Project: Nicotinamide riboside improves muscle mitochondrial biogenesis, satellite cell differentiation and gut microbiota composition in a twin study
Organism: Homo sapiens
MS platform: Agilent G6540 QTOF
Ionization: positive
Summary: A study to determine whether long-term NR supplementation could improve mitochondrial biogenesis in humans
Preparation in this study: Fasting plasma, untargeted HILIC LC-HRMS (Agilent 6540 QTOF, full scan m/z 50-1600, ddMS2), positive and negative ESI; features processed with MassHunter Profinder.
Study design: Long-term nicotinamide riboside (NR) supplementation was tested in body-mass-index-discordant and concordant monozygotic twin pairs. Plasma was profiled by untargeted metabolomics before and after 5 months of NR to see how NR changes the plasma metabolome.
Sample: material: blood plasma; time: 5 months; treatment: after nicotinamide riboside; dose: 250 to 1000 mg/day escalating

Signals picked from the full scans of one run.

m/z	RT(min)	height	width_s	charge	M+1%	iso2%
228.229	3.76	3.4e2	7	-	-	-
202.180	3.77	4.5e2	13	-	-	-
498.404	3.77	4.4e2	5	-	-	-
344.230	3.77	4.4e2	13	-	-	-
175.084	3.77	3.7e2	6	-	-	-
290.287	3.78	6.1e2	6	-	-	-
224.129	3.78	6.1e2	13	-	-	-
312.158	3.78	5.2e2	4	-	-	-
223.215	3.78	4.9e2	7	-	-	-
432.281	3.78	4.3e2	5	-	-	-
606.390	3.78	4.0e2	11	-	-	-
283.173	3.78	3.6e2	5	-	-	-
135.066	3.78	3.4e2	4	-	-	-
92.933	3.79	4.2e2	21	-	-	-
563.466	3.79	4.1e2	5	-	-	-
111.054	3.79	4.0e2	7	-	-	-
498.397	3.79	4.0e2	4	-	-	-
406.203	3.79	3.4e2	10	-	-	-
195.148	3.80	6.6e2	15	-	-	-
289.291	3.81	6.2e2	28	-	-	-
107.069	3.81	4.7e2	7	-	-	-
279.158	3.81	4.4e2	5	-	-	-
199.176	3.81	3.5e2	6	-	-	-
364.143	3.82	6.5e2	5	-	-	-
347.312	3.82	5.4e2	9	-	-	-
421.350	3.82	3.7e2	7	-	-	-
363.311	3.83	7.2e2	29	-	-	-
122.054	3.83	5.1e2	21	-	-	-
152.071	3.83	4.5e2	5	-	-	-
364.305	3.83	4.4e2	4	-	-	-
142.050	3.83	4.1e2	7	-	-	-
213.145	3.84	6.5e2	8	-	-	-
131.929	3.84	4.6e2	8	-	-	-
354.336	3.84	3.5e2	14	-	-	-
396.358	3.85	4.8e2	7	-	-	-
156.114	3.85	4.8e2	13	-	-	-
410.346	3.85	4.6e2	18	-	-	-
453.341	3.85	3.7e2	5	-	-	-
153.138	3.86	5.5e2	6	-	-	-
280.237	3.86	5.3e2	13	-	-	-
272.229	3.86	5.2e2	4	-	-	-
250.178	3.86	4.6e2	4	-	-	-
472.372	3.86	4.0e2	10	-	-	-
426.360	3.86	3.7e2	7	-	-	-
334.302	3.86	3.6e2	11	-	-	-
547.402	3.86	3.4e2	5	-	-	-
541.450	3.87	7.3e2	40	-	-	-
229.198	3.87	6.6e2	24	-	-	-
325.205	3.87	5.9e2	6	-	-	-
105.042	3.87	5.5e2	12	-	-	-
196.144	3.87	4.0e2	9	-	-	-
396.332	3.87	3.7e2	15	-	-	-
174.954	3.87	3.6e2	12	-	-	-
203.064	3.88	7.1e2	14	-	-	-
300.202	3.88	5.4e2	16	-	-	-
306.276	3.88	4.8e2	7	-	-	-
153.101	3.88	4.1e2	4	-	-	-
629.501	3.88	3.6e2	21	-	-	-
425.363	3.89	7.6e2	14	-	-	-
210.161	3.89	7.4e2	16	-	-	-
394.317	3.89	5.0e2	10	-	-	-
144.137	3.89	3.8e2	6	-	-	-
268.154	3.89	3.5e2	4	-	-	-
557.443	3.90	7.1e2	12	-	-	-
157.170	3.90	5.2e2	19	-	-	-
351.329	3.91	7.8e2	12	-	-	-
251.156	3.91	5.8e2	8	-	-	-
234.097	3.91	5.7e2	8	-	-	-
185.164	3.91	5.0e2	10	-	-	-
199.181	3.91	5.0e2	15	-	-	-
566.569	3.91	4.4e2	13	-	-	-
300.288	3.91	4.0e2	9	-	-	-
184.984	3.92	5.4e2	5	-	-	-
170.128	3.92	5.0e2	8	-	-	-
290.284	3.92	4.1e2	12	-	-	-
195.186	3.93	7.2e2	37	-	-	-
358.369	3.93	4.1e2	4	-	-	-
319.285	3.93	4.0e2	30	-	-	-
295.213	3.94	7.0e2	10	-	-	-
181.169	3.94	5.5e2	5	-	-	-
257.222	3.94	5.4e2	20	-	-	-
528.431	3.94	3.7e2	13	-	-	-
372.274	3.94	3.7e2	13	-	-	-
372.346	3.94	3.4e2	2	-	-	-
312.158	3.95	6.2e2	7	-	-	-
124.039	3.95	3.6e2	7	-	-	-
470.812	3.96	5.2e2	29	-	-	-
310.132	3.96	4.7e2	7	-	-	-
408.181	3.96	4.2e2	10	-	-	-
89.060	3.96	4.1e2	9	-	-	-
184.144	3.96	3.9e2	6	-	-	-
334.137	3.96	3.5e2	7	-	-	-
197.129	3.97	4.3e2	5	-	-	-
229.194	3.97	4.3e2	9	-	-	-
158.962	3.98	7.6e2	7	-	-	-
498.396	3.98	4.2e2	14	-	-	-
149.024	3.98	3.8e2	6	-	-	-
322.283	3.99	7.4e2	8	-	-	-
497.420	3.99	6.2e2	6	-	-	-
126.110	3.99	5.4e2	9	-	-	-
